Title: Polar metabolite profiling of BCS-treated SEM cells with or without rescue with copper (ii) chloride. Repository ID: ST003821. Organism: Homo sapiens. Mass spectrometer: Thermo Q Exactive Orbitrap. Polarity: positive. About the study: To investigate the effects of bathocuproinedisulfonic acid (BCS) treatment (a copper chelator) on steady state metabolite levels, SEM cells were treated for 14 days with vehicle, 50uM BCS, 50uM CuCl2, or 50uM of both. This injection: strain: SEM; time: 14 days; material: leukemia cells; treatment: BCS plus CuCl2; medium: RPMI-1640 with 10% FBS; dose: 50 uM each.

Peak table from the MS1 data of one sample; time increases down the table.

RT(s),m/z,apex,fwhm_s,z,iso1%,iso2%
111,818.564,5.0e5,10,-,-,-
111,354.335,4.8e5,10,-,-,-
111,90.290,4.7e5,13,-,-,-
111,764.550,4.2e5,9,-,-,-
111,864.633,4.1e5,17,-,-,-
111,736.522,3.8e5,6,-,-,-
111,690.502,3.6e5,6,-,-,-
111,448.231,2.0e5,13,-,-,-
112,678.498,8.6e5,12,1,52,-
112,399.249,8.1e5,12,-,-,-
112,678.464,7.2e5,10,-,-,-
112,716.517,6.9e5,13,-,-,-
112,125.000,6.2e5,17,-,-,-
112,438.970,5.2e5,7,-,-,-
112,81.392,4.6e5,13,-,-,-
112,84.731,4.6e5,9,-,-,-
112,82.951,4.5e5,16,-,-,-
112,339.215,4.3e5,13,-,-,-
112,825.614,4.3e5,7,-,-,-
112,728.517,4.1e5,9,-,-,-
112,81.170,2.9e5,6,-,-,-
112,87.846,2.9e5,12,-,-,-
112,369.350,2.7e5,15,-,-,-
114,295.226,8.4e5,12,-,-,-
114,664.524,7.1e5,9,-,-,-
114,754.528,6.6e5,15,1,70,-
114,275.112,6.3e5,7,-,-,-
114,293.174,5.7e5,19,-,-,-
114,84.618,5.3e5,16,-,-,-
114,221.117,4.8e5,12,-,-,-
114,78.173,4.3e5,7,-,-,-
114,267.195,4.1e5,6,-,-,-
114,305.247,4.1e5,19,-,-,-
114,449.147,3.7e5,10,-,-,-
114,733.582,3.3e5,7,-,-,-
114,78.503,3.2e5,10,-,-,-
114,82.955,3.1e5,13,-,-,-
115,387.192,7.4e5,7,-,-,-
115,321.241,7.4e5,13,-,-,-
115,293.211,6.6e5,18,-,-,-
115,306.125,6.2e5,7,-,-,-
115,307.226,5.9e5,12,-,-,-
115,84.396,5.5e5,7,-,-,-
115,549.978,5.5e5,13,-,-,-
115,776.603,5.2e5,16,-,-,-
115,755.568,4.8e5,15,-,-,-
115,295.189,4.7e5,15,-,-,-
115,502.041,4.7e5,12,-,-,-
115,291.195,4.5e5,16,-,-,-
115,279.231,4.1e5,17,-,-,-
115,818.636,4.1e5,12,-,-,-
115,729.586,3.9e5,7,-,-,-
115,193.122,3.3e5,25,-,-,-
115,79.840,3.0e5,7,-,-,-
117,376.174,8.5e5,9,-,-,-
117,676.447,8.3e5,12,1,41,-
117,337.103,8.0e5,16,-,-,-
117,477.379,6.8e5,15,-,-,-
117,343.187,6.7e5,9,-,-,-
117,284.221,6.7e5,9,-,-,-
117,305.210,5.6e5,13,-,-,-
117,554.285,5.2e5,9,-,-,-
117,337.236,5.1e5,12,-,-,-
117,277.215,4.9e5,12,-,-,-
117,159.065,4.8e5,13,-,-,-
117,421.316,4.1e5,9,-,-,-
117,331.001,4.1e5,15,-,-,-
117,289.216,4.0e5,13,-,-,-
117,870.685,3.7e5,18,-,-,-
117,235.169,3.4e5,16,-,-,-
117,353.231,3.1e5,16,-,-,-
117,81.618,2.9e5,12,-,-,-
117,783.600,2.3e5,12,-,-,-
118,335.221,8.6e5,16,-,-,-
118,207.174,7.9e5,12,-,-,-
118,731.601,7.3e5,13,-,-,-
118,689.552,6.9e5,10,-,-,-
118,281.174,6.3e5,13,-,-,-
118,247.169,5.9e5,12,-,-,-
118,345.204,5.7e5,10,-,-,-
118,501.114,4.7e5,12,-,-,-
118,323.221,4.5e5,13,-,-,-
118,233.174,4.3e5,10,-,-,-
118,319.189,4.3e5,18,-,-,-
118,278.093,4.2e5,9,-,-,-
118,282.206,4.2e5,9,-,-,-
118,293.195,4.1e5,10,-,-,-
118,550.351,4.1e5,6,-,-,-
118,368.241,4.1e5,21,-,-,-
118,351.215,4.0e5,31,-,-,-
118,251.164,3.9e5,13,-,-,-
118,218.138,3.8e5,7,-,-,-
118,269.211,3.8e5,9,-,-,-
118,297.241,3.0e5,12,-,-,-
118,336.252,3.0e5,21,-,-,-
118,237.185,2.8e5,12,-,-,-
118,123.117,2.7e5,26,-,-,-
118,225.148,2.7e5,15,-,-,-
118,366.226,2.2e5,12,-,-,-
120,149.067,8.0e5,10,-,-,-
